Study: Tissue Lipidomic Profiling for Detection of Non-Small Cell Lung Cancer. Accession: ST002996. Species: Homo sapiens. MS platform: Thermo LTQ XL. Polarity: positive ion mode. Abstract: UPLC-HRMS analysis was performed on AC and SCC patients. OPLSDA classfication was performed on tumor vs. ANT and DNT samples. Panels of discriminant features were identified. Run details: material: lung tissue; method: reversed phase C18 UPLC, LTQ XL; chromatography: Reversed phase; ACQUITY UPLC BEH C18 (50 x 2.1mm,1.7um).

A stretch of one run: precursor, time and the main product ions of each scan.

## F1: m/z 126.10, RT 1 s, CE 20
30-100%: 84.9593 | 0-10%: 108.0440

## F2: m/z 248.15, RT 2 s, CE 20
30-100%: 197.2233 / 199.1434 | 10-30%: 88.9608 / 241.7247 / 154.1803 / 86.9193 / 163.1233 / 99.9080 / 59.9450 / 93.9556

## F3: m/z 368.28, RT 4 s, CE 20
30-100%: 197.2178 / 199.1450 / 283.7414 / 151.8246 / 104.9130 / 274.0282 / 97.1283 / 351.2914 / 261.3254 / 193.0205

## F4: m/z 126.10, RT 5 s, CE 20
30-100%: 84.9594

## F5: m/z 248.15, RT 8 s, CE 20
30-100%: 197.2128 / 199.1478 / 145.8904 / 179.9021 / 89.0398 | 10-30%: 68.0818 / 55.9961 / 235.8480 / 242.0676 / 74.0174

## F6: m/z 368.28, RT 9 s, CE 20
30-100%: 197.2106 / 283.7388 / 199.1447 / 314.1361 / 92.0495 / 208.1223 / 225.0636 / 175.0767 / 203.8988 / 131.9921

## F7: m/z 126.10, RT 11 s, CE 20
30-100%: 84.9594

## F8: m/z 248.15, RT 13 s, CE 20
30-100%: 197.2120 / 199.1437 / 171.0824 / 125.9301 / 103.9393 / 223.7861 / 195.8363 / 237.8481 | 10-30%: 93.0995 / 168.8788

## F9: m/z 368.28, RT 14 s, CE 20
30-100%: 197.2165 / 283.7393 / 199.1484 / 123.8313 / 180.0318 / 298.9167 / 312.7769 | 10-30%: 180.0958 / 253.0073 / 179.0069

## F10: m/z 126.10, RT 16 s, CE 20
30-100%: 84.9593

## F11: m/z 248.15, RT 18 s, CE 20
30-100%: 199.1443 / 197.2162 / 78.0614 / 66.0023 / 235.1059 / 118.0058 / 233.7805 / 157.1297 / 239.2482 / 111.1097

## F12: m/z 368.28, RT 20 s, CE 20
30-100%: 197.2179 / 199.1442 / 283.7400 / 211.2388 | 10-30%: 330.3770 / 158.9681 / 128.1530

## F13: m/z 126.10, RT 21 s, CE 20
30-100%: 84.9594

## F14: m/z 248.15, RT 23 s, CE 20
30-100%: 197.2185 / 199.1480 / 70.8916 / 126.0501 / 96.9671 / 218.0053 / 87.9000 / 94.0368 / 103.9710 / 63.9540

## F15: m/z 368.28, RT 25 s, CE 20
30-100%: 199.1509 / 197.2164 / 123.8960 | 10-30%: 273.3343 / 106.8969 / 239.0946 / 111.0431

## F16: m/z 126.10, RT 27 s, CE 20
30-100%: 84.9594 | 0-10%: 108.0442

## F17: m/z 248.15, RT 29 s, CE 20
30-100%: 197.2169 / 199.1450 / 72.0412 / 169.9826 / 183.0316 / 205.1261 / 99.9548 / 200.9681 / 107.0872 / 196.8562

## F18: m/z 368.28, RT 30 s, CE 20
30-100%: 197.2157 / 199.1469 / 283.7393 | 10-30%: 241.8022 / 115.9078 / 125.9965 / 124.8582 / 260.2296 / 355.0724 / 129.1714

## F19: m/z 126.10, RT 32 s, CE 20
30-100%: 108.0112 | 10-30%: 84.9594

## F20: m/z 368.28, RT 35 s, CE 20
30-100%: 308.1735 / 283.7391 / 197.2184 / 265.1685 / 199.1476 / 239.9585 / 252.1577 | 10-30%: 361.2997 / 114.8930 / 236.2181

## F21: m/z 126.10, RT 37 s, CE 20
30-100%: 108.0112 | 10-30%: 84.9593

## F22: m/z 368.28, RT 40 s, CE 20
30-100%: 197.2160 / 283.7397 / 199.1440 / 308.1743 / 265.1679 / 130.9861 / 363.2844 / 253.9272 | 10-30%: 199.1916 / 175.8076

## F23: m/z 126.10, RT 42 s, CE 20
30-100%: 84.9594 / 108.0112 | 0-10%: 108.0443

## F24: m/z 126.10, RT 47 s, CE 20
30-100%: 84.9594 | 10-30%: 108.0111 | 0-10%: 108.0442

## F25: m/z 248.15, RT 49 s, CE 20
30-100%: 197.2138 / 248.1505 / 199.1431 / 85.0281 / 189.0757 / 191.9572 / 245.2047 / 70.9353 / 224.8835 / 194.7881

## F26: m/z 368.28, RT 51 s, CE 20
30-100%: 288.2906 / 350.3066 | 10-30%: 351.2916 / 333.2799 | 0-10%: 197.2125 / 199.1412 / 283.7390 / 332.2956 / 281.8836 / 205.1292

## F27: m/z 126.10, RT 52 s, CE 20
30-100%: 84.9594 | 0-10%: 108.0112

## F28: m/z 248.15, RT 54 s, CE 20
30-100%: 197.2067 / 189.0763 / 199.1475 / 82.9172 / 238.1282 / 225.9157 | 10-30%: 231.1744 / 154.8976 / 174.1989 / 60.0102

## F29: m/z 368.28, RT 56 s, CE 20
30-100%: 351.2906 / 350.3071 | 10-30%: 333.2798 / 288.2911 / 242.2124 / 197.2076 / 226.1812 / 199.1451 | 0-10%: 283.7404 / 225.1855

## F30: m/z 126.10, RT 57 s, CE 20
30-100%: 84.9594 | 0-10%: 108.0443

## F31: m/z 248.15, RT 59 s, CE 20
30-100%: 197.2137 / 199.1455 / 189.0760 / 248.1503 / 134.1584 / 131.8951 / 56.9957 / 197.0144 / 205.0571 | 10-30%: 98.1006

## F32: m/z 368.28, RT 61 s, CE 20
30-100%: 351.2903 / 350.3065 | 10-30%: 228.1965 / 333.2795 / 212.1652 / 226.1807 / 197.2155 / 211.1697 | 0-10%: 199.1490 / 283.7393

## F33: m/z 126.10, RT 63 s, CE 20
30-100%: 84.9594

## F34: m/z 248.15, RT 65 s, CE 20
30-100%: 197.2127 / 199.1478 / 189.0766 / 234.8524 / 222.2265 / 198.1953 / 182.9932 / 113.0877 / 216.1977 / 147.1819

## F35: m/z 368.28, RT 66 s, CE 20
30-100%: 309.2798 / 351.2906 | 10-30%: 197.2146 / 350.3056 / 333.2797 / 199.1495 / 283.7384 | 0-10%: 225.1852 / 119.0226 / 295.7285

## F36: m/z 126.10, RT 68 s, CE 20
30-100%: 84.9594

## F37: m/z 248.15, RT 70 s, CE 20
30-100%: 197.2207 / 199.1462 / 71.9317 / 75.0482 / 69.9344 / 240.2521 / 142.8970 / 154.1677 / 134.9208 / 111.0578

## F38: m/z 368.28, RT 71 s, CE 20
30-100%: 351.2905 / 333.2793 / 309.2807 / 197.2150 | 10-30%: 199.1498 / 350.3058 / 283.7393 / 226.2537 / 211.1694 / 359.9029

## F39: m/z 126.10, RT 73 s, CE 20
30-100%: 84.9594

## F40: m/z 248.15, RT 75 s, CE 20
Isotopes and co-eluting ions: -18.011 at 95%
30-100%: 197.2162 / 199.1512 / 188.8546 / 171.8959 | 10-30%: 248.1480 / 206.8555 / 229.9518 / 93.0179 / 196.0415 / 166.8598

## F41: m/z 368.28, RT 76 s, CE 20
30-100%: 351.2901 / 333.2795 | 10-30%: 197.2148 / 199.1497 / 350.3078 / 188.1471 / 226.2539 / 283.7390 / 131.1574 / 265.0040

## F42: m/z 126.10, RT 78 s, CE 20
30-100%: 84.9593

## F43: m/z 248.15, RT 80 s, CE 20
30-100%: 197.2084 / 199.1477 / 184.9314 / 181.1349 | 10-30%: 73.0349 / 88.0005 / 170.9089 / 63.9496 / 65.9440 / 55.0108

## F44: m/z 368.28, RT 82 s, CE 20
30-100%: 351.2905 / 197.2086 / 199.1493 | 10-30%: 283.7395 / 293.8268 / 333.2781 / 161.1633 / 336.3199 / 177.0502 / 347.1375

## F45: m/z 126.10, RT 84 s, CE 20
30-100%: 84.9594

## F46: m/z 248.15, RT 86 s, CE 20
30-100%: 197.2044 / 199.1459 / 197.1238 / 137.9465 / 90.0750 / 104.9480 / 231.2279 / 105.8992 / 70.9351 / 98.9540

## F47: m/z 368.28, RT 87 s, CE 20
30-100%: 197.2097 / 283.7394 / 199.1405 / 226.0143 / 96.9356 / 179.0998 / 298.0360 | 10-30%: 112.0967 / 128.1644

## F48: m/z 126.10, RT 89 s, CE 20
30-100%: 84.9593

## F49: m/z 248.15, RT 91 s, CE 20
30-100%: 197.2059 / 199.1480 / 153.0186 / 125.8929 / 61.0820 / 89.0345 / 153.9427 | 10-30%: 134.8412 / 228.0034 / 88.0807

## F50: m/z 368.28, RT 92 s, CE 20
30-100%: 197.2066 / 199.1442 / 283.7387 / 226.8910 / 282.7404 / 216.7802 / 190.9360 / 120.8821 / 259.2140 / 166.8555

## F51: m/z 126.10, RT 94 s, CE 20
30-100%: 84.9594

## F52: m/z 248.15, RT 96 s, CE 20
30-100%: 197.2082 / 199.1446 / 99.9403 / 72.8874 / 75.8789 / 242.8571 | 10-30%: 214.9717 / 77.0782 / 228.0988 / 215.9185

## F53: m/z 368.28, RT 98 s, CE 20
30-100%: 350.3063 | 0-10%: 228.1965 / 283.7394 / 197.2109 / 199.1487 / 322.2336

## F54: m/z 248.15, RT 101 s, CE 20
30-100%: 197.2171 / 199.1430 / 155.1428 | 10-30%: 180.9840 / 122.1489 / 211.2451 / 106.9963 / 196.2378 / 232.2030 / 134.1622

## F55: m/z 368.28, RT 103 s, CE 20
30-100%: 350.3065 | 10-30%: 228.1967

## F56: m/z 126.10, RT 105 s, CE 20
30-100%: 84.9594 | 0-10%: 109.0646 / 83.0852

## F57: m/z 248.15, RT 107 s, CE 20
30-100%: 197.2147 / 199.1464 / 233.2526 | 10-30%: 94.0712 / 237.1561 / 190.8213 / 114.9320 / 74.9602 / 63.0006 / 74.8822

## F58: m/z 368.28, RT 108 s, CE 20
30-100%: 350.3063 | 10-30%: 228.1962 | 0-10%: 197.2167 / 322.2340 / 283.7402 / 199.1457

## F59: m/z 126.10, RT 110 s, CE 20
30-100%: 84.9593 | 0-10%: 109.0646

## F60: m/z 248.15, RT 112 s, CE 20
30-100%: 197.2154 / 199.1466 / 211.1496 / 228.2173 / 191.0182 / 166.8570 / 194.1920 / 99.9746 / 158.8592 | 10-30%: 58.0603

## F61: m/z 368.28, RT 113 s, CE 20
30-100%: 350.3063 | 0-10%: 228.1963 / 197.2112 / 199.1430 / 283.7412

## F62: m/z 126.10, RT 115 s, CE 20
30-100%: 84.9594 | 0-10%: 109.0646

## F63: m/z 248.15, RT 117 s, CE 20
30-100%: 197.2113 / 199.1423 / 110.1079 / 78.9402 / 71.0224 / 55.0011 / 182.0376 / 149.9995 | 10-30%: 68.0669 / 134.0352

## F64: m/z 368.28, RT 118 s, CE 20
30-100%: 350.3064 | 0-10%: 197.2136 / 228.1971 / 283.7400 / 199.1426

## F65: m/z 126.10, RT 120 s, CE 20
30-100%: 84.9594

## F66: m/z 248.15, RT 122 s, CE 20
30-100%: 197.2174 / 199.1463 / 71.9029 / 66.9324 | 10-30%: 135.1588 / 187.9781 / 151.9845 / 73.0947 / 81.9617 / 93.9392

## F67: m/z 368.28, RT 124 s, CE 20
30-100%: 350.3059 | 10-30%: 197.2210 / 199.1437 / 228.1975 / 283.7401 | 0-10%: 315.9747 / 273.1159 / 130.0253 / 126.9347 / 160.1932

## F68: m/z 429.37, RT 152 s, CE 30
30-100%: 197.2120 / 283.7397 / 199.1462 / 134.1659 / 352.1093 / 270.1013 / 334.7394 / 205.1757 / 163.1363 | 10-30%: 105.1261

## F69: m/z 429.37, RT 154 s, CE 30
30-100%: 197.2138 / 199.1452 / 283.7389 / 161.8340 / 198.9868 / 280.1925 / 225.1234 / 249.7862 | 10-30%: 112.0715 / 164.0636

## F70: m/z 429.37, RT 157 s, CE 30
30-100%: 197.2115 / 283.7388 / 199.1414 / 316.3084 / 279.8861 / 170.1391 / 238.9062 / 199.1302 | 10-30%: 184.1839 / 378.7360

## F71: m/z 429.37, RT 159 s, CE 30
30-100%: 197.2144 / 199.1469 / 283.7391 / 262.8513 / 139.8226 / 380.2283 / 386.0353 / 277.9845 / 234.2379 / 254.0865

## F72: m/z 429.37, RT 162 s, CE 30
30-100%: 283.7392 / 197.2148 / 199.1462 / 364.0004 / 257.0167 | 10-30%: 182.1223 / 160.8187 / 357.3105 / 398.1115 / 117.9063

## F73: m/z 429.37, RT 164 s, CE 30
30-100%: 197.2198 / 199.1441 / 283.7385 / 421.0924 / 207.9517 / 143.8207 / 390.4725 / 341.0188 / 338.3354 / 328.1197

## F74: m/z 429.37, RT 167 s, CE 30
30-100%: 283.7394 / 199.1433 / 197.2171 / 312.2716 / 190.0429 / 204.9294 | 10-30%: 422.0182 / 125.9774 / 334.0972 / 112.8830

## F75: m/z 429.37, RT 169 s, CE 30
30-100%: 199.1414 / 197.2159 / 283.7396 / 329.1532 / 170.8146 / 253.0408 / 215.2492 / 219.2090 / 185.9502 / 352.4242

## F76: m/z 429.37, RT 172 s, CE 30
30-100%: 197.2156 / 199.1438 / 283.7397 / 154.9229 / 420.1052 / 147.8767 / 193.0767 / 224.9910 | 10-30%: 264.2047

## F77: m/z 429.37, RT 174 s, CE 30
30-100%: 199.1391 / 197.2215 / 341.0187 / 283.7387 / 315.7723 / 240.8533 / 422.1235 / 146.1896 / 187.7893 / 265.1583

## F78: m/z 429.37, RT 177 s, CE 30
30-100%: 197.2165 / 199.1389 / 341.0176 / 283.7394 / 277.3309 / 393.3916 / 175.0581 / 309.6942 / 277.7516 / 163.1185

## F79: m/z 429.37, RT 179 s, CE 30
30-100%: 283.7390 / 197.2188 / 199.1381 / 199.1445 / 379.0598 / 240.2563 / 337.7267 / 145.1555 / 167.0212 / 190.2443

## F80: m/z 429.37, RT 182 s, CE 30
30-100%: 197.2181 / 283.7401 / 199.1365 / 130.8511 / 389.2227 / 215.8398 / 270.9427 / 313.6931 / 297.9846 / 126.0339

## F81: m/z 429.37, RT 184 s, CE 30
30-100%: 197.2133 / 283.7389 / 199.1416 / 365.1260 / 359.6742 | 10-30%: 207.1070 / 160.0295 / 165.0821 / 149.1695

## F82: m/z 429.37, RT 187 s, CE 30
30-100%: 197.2137 / 283.7388 / 199.1390 / 172.8516 / 242.8362 / 403.9619 / 235.7331 / 420.8346 / 280.9668 / 209.2543

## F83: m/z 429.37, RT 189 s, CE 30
30-100%: 197.2148 / 283.7388 / 199.1404 / 193.0075 / 369.4469 / 117.0289 / 144.8289 / 136.9482 / 160.0862 / 106.0322

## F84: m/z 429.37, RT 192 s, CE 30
30-100%: 197.2161 / 283.7391 / 199.1381 / 369.3503 / 351.6798 / 295.8670 / 119.0453 / 334.8109 / 292.7672 | 10-30%: 347.1426

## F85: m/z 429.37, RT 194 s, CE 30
30-100%: 197.2158 / 199.1320 / 283.7392 / 213.9082 / 329.8095 / 345.0353 / 200.7981 / 317.7469 / 143.1265 / 172.0684

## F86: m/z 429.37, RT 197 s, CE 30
30-100%: 197.2171 / 283.7390 / 199.1396 / 405.0424 / 155.1130 / 129.1079 / 292.3069 / 307.1731 | 10-30%: 354.3021 / 169.1128

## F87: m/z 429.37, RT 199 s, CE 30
30-100%: 283.7392 / 197.2180 / 199.1386 / 121.8896 / 402.8946 / 402.2985 / 284.0313 / 135.0486 / 213.9099 / 274.7644

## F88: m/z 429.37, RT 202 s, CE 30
30-100%: 197.2124 / 199.1408 / 283.7391 / 116.8406 / 217.9870 / 181.9540 / 159.1702 / 178.0555 / 364.1871 / 122.9099

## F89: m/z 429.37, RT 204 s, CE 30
30-100%: 197.2135 / 199.1387 / 283.7412 / 241.7608 / 213.8750 / 256.8088 / 228.2354 | 10-30%: 322.0112 / 194.0383 / 210.2160

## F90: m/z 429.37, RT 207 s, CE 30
30-100%: 197.2100 / 283.7392 / 199.1438 / 418.2985 / 179.8922 / 303.0575 / 256.3143 / 338.3287 / 202.0076 / 156.8112

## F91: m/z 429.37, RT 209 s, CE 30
30-100%: 197.2121 / 283.7399 / 199.1390 / 313.7592 / 138.1586 / 105.9516 / 243.7696 / 319.1524 / 121.9305 / 155.9426

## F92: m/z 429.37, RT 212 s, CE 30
30-100%: 283.7397 / 197.2115 / 199.1416 / 284.2856 / 191.0213 | 10-30%: 246.9627 / 395.2697 / 370.9364 / 199.2048 / 194.9417

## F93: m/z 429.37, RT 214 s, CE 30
30-100%: 197.2143 / 283.7403 / 199.1431 / 239.1410 / 172.0161 / 118.8662 / 334.2341 / 208.8572 | 10-30%: 276.8199 / 118.9148

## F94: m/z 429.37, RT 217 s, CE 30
30-100%: 283.7394 / 197.2111 / 199.1460 / 144.9077 / 212.9538 | 10-30%: 213.1647 / 148.0109 / 244.1634 / 167.9438 / 147.9924

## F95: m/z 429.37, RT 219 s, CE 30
30-100%: 197.2094 / 199.1466 / 283.7402 / 205.2197 / 246.2128 / 319.3230 / 321.6916 / 195.9496 / 255.2665 / 412.6773

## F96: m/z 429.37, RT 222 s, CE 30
30-100%: 197.2140 / 283.7399 / 199.1406 / 241.7626 / 127.8355 | 10-30%: 115.1169 / 357.1730 / 382.0276 / 208.1991 / 333.3000

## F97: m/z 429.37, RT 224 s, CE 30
30-100%: 197.2124 / 199.1469 / 283.7394 / 320.1031 / 163.0018 / 105.0743 / 138.8778 / 127.8435 / 192.2027 / 423.7516

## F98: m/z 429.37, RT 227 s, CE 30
30-100%: 283.7398 / 197.2153 / 199.1378 / 288.1205 / 203.0802 / 105.0613 / 156.1710 / 170.1902 / 212.9427 | 10-30%: 150.9382

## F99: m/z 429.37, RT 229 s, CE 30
30-100%: 197.2139 / 283.7399 / 199.1426 / 272.9445 / 156.0716 | 10-30%: 288.8279 / 295.3575 / 136.0807 / 228.9234 / 269.0904

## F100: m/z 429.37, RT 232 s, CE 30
30-100%: 197.2104 / 199.1418 / 283.7384 / 195.8084 / 250.0405 / 182.8802 / 252.8322 / 306.2670 / 122.9691 / 336.1634
